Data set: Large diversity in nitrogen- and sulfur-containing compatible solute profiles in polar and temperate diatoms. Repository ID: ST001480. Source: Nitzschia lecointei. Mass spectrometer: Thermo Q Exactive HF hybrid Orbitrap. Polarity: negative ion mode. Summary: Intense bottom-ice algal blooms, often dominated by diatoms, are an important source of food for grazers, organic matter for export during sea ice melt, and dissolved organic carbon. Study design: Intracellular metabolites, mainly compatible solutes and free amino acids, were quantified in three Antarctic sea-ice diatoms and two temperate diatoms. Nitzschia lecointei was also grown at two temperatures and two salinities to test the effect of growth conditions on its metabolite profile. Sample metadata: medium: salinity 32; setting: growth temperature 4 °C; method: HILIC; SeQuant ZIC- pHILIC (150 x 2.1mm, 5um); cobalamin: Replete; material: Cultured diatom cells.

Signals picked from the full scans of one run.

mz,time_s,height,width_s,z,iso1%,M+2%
162.067,1286,4.8e5,7,-,-,-
138.066,1286,3.8e5,34,-,-,-
177.078,1286,3.6e5,32,-,-,-
144.056,1286,3.4e5,11,-,-,-
60.973,1286,1.5e5,5,-,-,-
136.939,1286,1.2e5,9,-,-,-
150.066,1287,7.2e5,29,-,-,-
187.062,1287,4.6e5,13,-,-,-
202.073,1287,3.9e5,12,-,-,-
172.062,1287,3.5e5,8,-,-,-
146.071,1287,3.3e5,8,-,-,-
198.078,1287,3.1e5,21,-,-,-
201.078,1287,2.9e5,8,-,-,-
216.089,1287,2.7e5,10,-,-,-
225.090,1287,2.3e5,6,-,-,-
210.078,1287,2.2e5,6,-,-,-
184.062,1287,1.8e5,8,-,-,-
191.093,1287,1.7e5,11,-,-,-
196.063,1287,1.2e5,10,-,-,-
60.957,1288,2.5e5,10,-,-,-
61.011,1288,2.2e5,7,-,-,-
117.018,1288,1.6e5,7,-,-,-
255.233,1289,1.7e5,16,-,-,-
162.078,1289,9.2e4,12,-,-,-
149.046,1293,7.1e5,5,-,-,-
166.062,1293,6.1e5,5,-,-,-
155.045,1293,5.5e5,7,-,-,-
151.051,1293,5.0e5,5,-,-,-
106.016,1293,4.0e5,5,-,-,-
151.062,1293,3.0e5,5,-,-,-
170.057,1293,3.0e5,5,-,-,-
121.027,1293,2.6e5,9,-,-,-
209.068,1293,2.4e5,5,-,-,-
179.046,1293,2.1e5,4,-,-,-
96.056,1293,2.1e5,6,-,-,-
131.045,1293,1.6e5,5,-,-,-
93.028,1293,1.5e5,5,-,-,-
97.011,1293,1.4e5,5,-,-,-
157.061,1293,1.3e5,5,-,-,-
125.046,1293,1.3e5,5,-,-,-
141.066,1293,1.3e5,5,-,-,-
84.021,1293,1.2e5,4,-,-,-
71.024,1293,1.2e5,5,-,-,-
139.025,1293,1.2e5,5,-,-,-
187.036,1293,1.1e5,5,-,-,-
126.066,1293,1.1e5,5,-,-,-
146.046,1293,1.0e5,5,-,-,-
155.057,1293,1.0e5,5,-,-,-
224.068,1293,9.2e4,5,-,-,-
87.027,1293,9.2e4,5,-,-,-
133.040,1294,7.5e5,5,-,-,-
146.035,1294,7.5e5,5,-,-,-
173.046,1294,6.6e5,5,-,-,-
149.035,1294,6.5e5,7,-,-,-
159.030,1294,6.4e5,6,-,-,-
162.030,1294,6.4e5,5,-,-,-
161.046,1294,6.3e5,5,-,-,-
175.062,1294,6.3e5,31,-,-,-
191.057,1294,6.1e5,5,-,-,-
144.020,1294,6.0e5,4,-,-,-
123.055,1294,5.9e5,34,-,-,-
178.062,1294,5.8e5,5,-,-,-
160.051,1294,5.6e5,5,-,-,-
176.046,1294,5.6e5,5,-,-,-
177.041,1294,4.5e5,7,-,-,-
158.035,1294,4.5e5,4,-,-,-
179.057,1294,4.4e5,5,-,-,-
141.020,1294,4.1e5,4,-,-,-
189.041,1294,4.0e5,5,-,-,-
203.057,1294,4.0e5,5,-,-,-
205.073,1294,3.7e5,6,-,-,-
145.015,1294,3.6e5,5,-,-,-
135.055,1294,3.6e5,5,-,-,-
137.940,1294,3.6e5,5,-,-,-
165.030,1294,3.5e5,5,-,-,-
194.057,1294,3.4e5,5,-,-,-
193.073,1294,3.4e5,6,-,-,-
190.062,1294,3.3e5,4,-,-,-
122.024,1294,3.1e5,5,-,-,-
147.019,1294,3.1e5,4,-,-,-
221.068,1294,3.1e5,5,-,-,-
207.052,1294,3.1e5,5,-,-,-
174.030,1294,2.9e5,4,-,-,-
192.041,1294,2.7e5,5,-,-,-
188.057,1294,2.7e5,6,-,-,-
115.029,1294,2.7e5,5,-,-,-
218.068,1294,2.6e5,4,-,-,-
178.025,1294,2.5e5,5,-,-,-
108.056,1294,2.5e5,7,-,-,-
163.051,1294,2.5e5,4,-,-,-
206.057,1294,2.3e5,4,-,-,-
176.057,1294,2.3e5,7,-,-,-
193.036,1294,2.3e5,4,-,-,-
188.046,1294,2.2e5,4,-,-,-
175.026,1294,2.2e5,5,-,-,-
217.073,1294,2.1e5,4,-,-,-
185.046,1294,2.1e5,4,-,-,-
220.084,1294,2.0e5,4,-,-,-
161.035,1294,2.0e5,5,-,-,-
208.073,1294,2.0e5,4,-,-,-
206.068,1294,2.0e5,5,-,-,-
174.042,1294,2.0e5,5,-,-,-
200.057,1294,1.9e5,14,-,-,-
196.036,1294,1.9e5,5,-,-,-
158.046,1294,1.9e5,20,-,-,-
124.039,1294,1.8e5,5,-,-,-
108.044,1294,1.8e5,4,-,-,-
204.052,1294,1.8e5,5,-,-,-
196.072,1294,1.7e5,5,-,-,-
192.077,1294,1.7e5,4,-,-,-
103.919,1294,1.7e5,3,-,-,-
248.079,1294,1.7e5,4,-,-,-
223.084,1294,1.7e5,4,-,-,-
201.042,1294,1.7e5,4,-,-,-
219.089,1294,1.7e5,4,-,-,-
235.084,1294,1.6e5,4,-,-,-
181.072,1294,1.6e5,5,-,-,-
233.068,1294,1.6e5,4,-,-,-
171.031,1294,1.5e5,5,-,-,-
205.036,1294,1.5e5,5,-,-,-
190.025,1294,1.5e5,4,-,-,-
236.079,1294,1.4e5,4,-,-,-
181.061,1294,1.4e5,4,-,-,-
225.063,1294,1.3e5,5,-,-,-
222.052,1294,1.3e5,5,-,-,-
208.036,1294,1.3e5,5,-,-,-
234.063,1294,1.3e5,4,-,-,-
195.041,1294,1.2e5,4,-,-,-
222.063,1294,1.2e5,5,-,-,-
239.079,1294,1.1e5,4,-,-,-
161.010,1294,1.1e5,5,-,-,-
215.068,1294,1.1e5,4,-,-,-
235.047,1294,1.1e5,4,-,-,-
172.025,1294,1.0e5,5,-,-,-
197.057,1294,1.0e5,5,-,-,-
177.030,1294,9.8e4,5,-,-,-
84.019,1295,6.2e5,6,-,-,-
96.019,1295,5.4e5,5,-,-,-
77.013,1295,2.5e5,5,-,-,-
198.052,1295,2.4e5,5,-,-,-
80.013,1295,2.3e5,6,-,-,-
128.046,1295,2.3e5,5,-,-,-
159.040,1295,1.9e5,5,-,-,-
81.008,1295,1.8e5,5,-,-,-
80.024,1295,1.8e5,5,-,-,-
108.027,1295,1.8e5,5,-,-,-
126.038,1295,1.7e5,5,-,-,-
186.051,1295,1.5e5,5,-,-,-
164.057,1295,1.4e5,5,-,-,-
104.034,1295,1.4e5,5,-,-,-
108.008,1295,1.4e5,5,-,-,-
96.027,1295,1.3e5,5,-,-,-
99.055,1295,1.2e5,5,-,-,-
135.067,1295,1.2e5,6,-,-,-
154.014,1295,1.2e5,5,-,-,-
153.066,1295,1.2e5,5,-,-,-
109.023,1295,1.2e5,5,-,-,-
211.047,1295,1.1e5,5,-,-,-
223.047,1295,1.1e5,5,-,-,-
142.050,1295,1.0e5,5,-,-,-
194.068,1295,1.0e5,5,-,-,-
144.041,1295,9.8e4,5,-,-,-
